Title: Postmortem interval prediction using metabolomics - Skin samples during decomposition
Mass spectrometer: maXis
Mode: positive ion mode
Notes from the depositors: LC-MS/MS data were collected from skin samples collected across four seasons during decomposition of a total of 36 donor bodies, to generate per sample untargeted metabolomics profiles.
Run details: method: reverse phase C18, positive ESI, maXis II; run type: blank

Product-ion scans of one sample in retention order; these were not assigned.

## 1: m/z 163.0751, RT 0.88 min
M/Z|RA
105.030|100
120.991|34

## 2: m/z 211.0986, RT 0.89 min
M/Z|RA
149.060|100
105.035|48
150.069|12
195.116|8

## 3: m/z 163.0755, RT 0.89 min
M/Z|RA
163.079|100
105.032|20
106.032|16
85.052|4
131.976|4

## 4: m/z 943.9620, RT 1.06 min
M/Z|RA
943.958|100
408.979|14
489.868|11
941.873|11
239.080|10
901.953|10
599.413|8
733.936|8
532.561|6
285.830|5
604.575|5
781.063|5

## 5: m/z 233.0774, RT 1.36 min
M/Z|RA
233.079|100
232.933|13
233.015|10

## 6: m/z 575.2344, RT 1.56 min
M/Z|RA
365.138|100
261.095|26
366.140|17
337.096|16
297.201|10
367.133|10
338.096|10
365.047|9
263.132|8
337.064|8
233.068|8
517.074|8
339.213|7
263.103|7
262.114|6
335.984|5
339.123|5
231.278|4
233.953|3
122.029|3
147.829|3
351.804|3

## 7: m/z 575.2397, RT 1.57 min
M/Z|RA
365.131|100
337.103|80
261.114|61
366.142|47
337.061|19
233.076|19
531.304|17
366.076|13
210.022|9
481.308|9
262.118|8
517.152|8
338.112|8
368.146|8
262.091|8
381.020|8
322.217|8
367.151|8
261.044|8
321.310|8
291.061|7
349.279|7

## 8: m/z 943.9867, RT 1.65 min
M/Z|RA
943.999|100
407.498|16
242.041|13
272.944|11
927.474|9
633.293|7
160.168|5
510.754|5
753.987|5
779.196|5
567.556|5

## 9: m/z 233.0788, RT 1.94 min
M/Z|RA
233.077|100
201.238|5

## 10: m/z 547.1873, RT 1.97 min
M/Z|RA
337.108|100
338.106|18
233.080|17
337.045|10
234.073|8
337.156|5
283.156|3
341.717|3
163.074|2
267.052|2

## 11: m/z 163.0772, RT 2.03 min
M/Z|RA
163.075|100
136.837|7

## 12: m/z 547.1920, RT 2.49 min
M/Z|RA
337.107|100
338.102|24
233.082|12
337.051|10
339.115|5
338.060|5
234.080|4
211.145|3
357.091|3
545.142|3
235.079|3
197.008|3
504.126|2
243.941|2
507.084|2
339.063|2

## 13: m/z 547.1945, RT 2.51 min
M/Z|RA
337.105|100
233.075|13
338.102|13
339.105|5
336.954|3
463.218|3
407.073|3
338.005|2
234.085|2

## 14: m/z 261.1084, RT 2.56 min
M/Z|RA
149.092|100
102.917|42
230.962|42

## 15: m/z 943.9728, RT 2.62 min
M/Z|RA
417.053|100
339.203|98
360.960|81
454.935|79
657.238|67
448.947|62
902.031|59
657.642|55
709.331|55
607.313|53
635.332|48
920.592|48
789.981|45
770.898|41
655.972|36
332.169|31
337.106|31
554.391|31
941.530|29
604.414|28
601.682|21
760.597|19

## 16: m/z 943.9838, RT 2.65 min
M/Z|RA
943.995|100
418.447|20
555.163|15
197.048|12
688.965|12
489.906|11
421.135|9
626.842|9
653.822|9
839.252|8
687.624|8
941.498|7
737.837|7
433.938|7
659.174|6
635.319|5
541.213|5
110.104|4
258.321|4
320.238|4
490.791|4
848.311|4

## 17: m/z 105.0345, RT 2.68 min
M/Z|RA
105.035|100
96.056|19

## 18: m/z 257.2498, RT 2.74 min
M/Z|RA
257.249|100
163.077|47
131.102|33
167.152|27
221.210|25
108.092|25
159.115|22
212.882|9

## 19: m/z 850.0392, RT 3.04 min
M/Z|RA
807.987|100
847.957|36
850.035|30
809.005|25
313.081|23
676.939|19
340.921|18
610.200|17
246.910|17
675.987|17
263.908|16
320.917|16
500.968|16
571.273|16
233.082|16
531.268|16
563.957|16
723.016|15
809.853|15
847.360|15
161.030|14
663.396|14

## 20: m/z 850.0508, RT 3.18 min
M/Z|RA
807.993|100
850.043|55
807.922|34
543.951|28
847.960|21
388.992|21
363.242|19
638.382|17
227.926|16
807.791|15
809.988|15
676.990|14
348.964|14
299.912|14
807.883|13
809.224|12
791.838|12
174.001|12
638.252|11
386.880|11
487.082|11
636.279|11

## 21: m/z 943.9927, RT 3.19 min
M/Z|RA
943.981|100
346.856|15
321.191|13
433.408|12
424.492|11
661.353|11
337.103|9
516.048|9
605.126|8
698.370|8
347.009|7
648.201|7
371.075|7
928.088|7
664.331|6
942.224|6
323.977|6
671.114|6
382.284|6
509.020|6
677.560|6
472.213|5

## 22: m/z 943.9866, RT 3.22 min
M/Z|RA
943.983|100
663.361|29
409.165|20
518.215|19
473.042|18
247.932|17
453.887|17
337.215|14
394.168|14
497.199|13
565.927|13
588.999|13
633.231|13
614.979|11
566.959|10
285.053|9
661.327|8
153.832|7
475.073|6
224.185|6
851.561|6
928.771|6

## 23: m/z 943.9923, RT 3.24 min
M/Z|RA
944.001|100
732.383|22
432.126|20
635.355|18
349.094|17
475.068|15
487.260|15
458.946|14
839.228|14
732.160|14
779.105|14
365.141|14
664.359|14
596.982|12
391.874|12
493.065|12
637.367|12
366.958|11
705.134|10
641.128|10
676.932|9
923.768|9

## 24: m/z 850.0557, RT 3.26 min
M/Z|RA
808.003|100
675.970|27
808.980|20
696.988|20
809.018|19
230.928|18
533.196|16
807.879|16
245.944|15
323.216|15
850.044|15
339.915|15
809.908|15
196.999|14
847.935|14
842.673|14
288.066|13
336.862|13
299.926|12
391.898|12
543.971|12
384.921|11

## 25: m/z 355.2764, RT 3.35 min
M/Z|RA
234.053|100
313.067|85
233.064|79
137.041|67
339.192|56
353.103|56
353.253|56
332.208|55
353.238|50
199.095|33
330.073|27
245.048|26

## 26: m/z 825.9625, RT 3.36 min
M/Z|RA
825.972|100
756.753|21
263.913|20
693.923|20
241.927|19
581.897|18
270.936|15
185.957|14
333.959|14
529.151|14
341.073|14
543.345|13
373.928|13
653.019|12
654.923|12
673.911|12
425.915|11
582.888|11
245.891|11
393.987|11
691.287|11
200.981|11

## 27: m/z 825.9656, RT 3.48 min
M/Z|RA
825.968|100
623.221|21
251.928|19
510.954|19
228.908|18
635.370|17
581.927|16
407.029|15
247.866|14
337.027|14
547.282|12
582.923|12
640.415|12
246.838|12
481.125|12
337.103|12
372.086|12
285.058|11
339.183|11
693.935|11
561.932|11
599.942|10

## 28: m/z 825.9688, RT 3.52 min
M/Z|RA
825.978|100
449.911|30
319.922|21
695.898|20
175.991|19
339.210|17
583.870|17
511.166|16
512.027|16
693.982|16
610.317|16
346.934|15
493.057|15
469.908|15
509.033|15
514.990|14
293.895|14
339.114|13
577.984|13
441.903|12
543.134|12
448.894|12

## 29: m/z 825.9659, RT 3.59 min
M/Z|RA
337.104|100
469.897|61
413.913|58
823.452|58
569.211|55
359.897|54
511.341|51
183.914|50
439.948|47
523.179|47
542.216|47
711.944|47
579.937|45
450.973|42
529.002|41
245.896|39
407.985|39
398.088|37
693.940|35
274.937|32
581.930|31
694.956|29

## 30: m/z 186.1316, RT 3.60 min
M/Z|RA
163.115|100
186.134|86
164.121|31
180.978|19
121.099|18
151.066|18
181.127|16
127.100|15
164.102|15
93.024|14
182.119|13
162.995|12
160.881|6
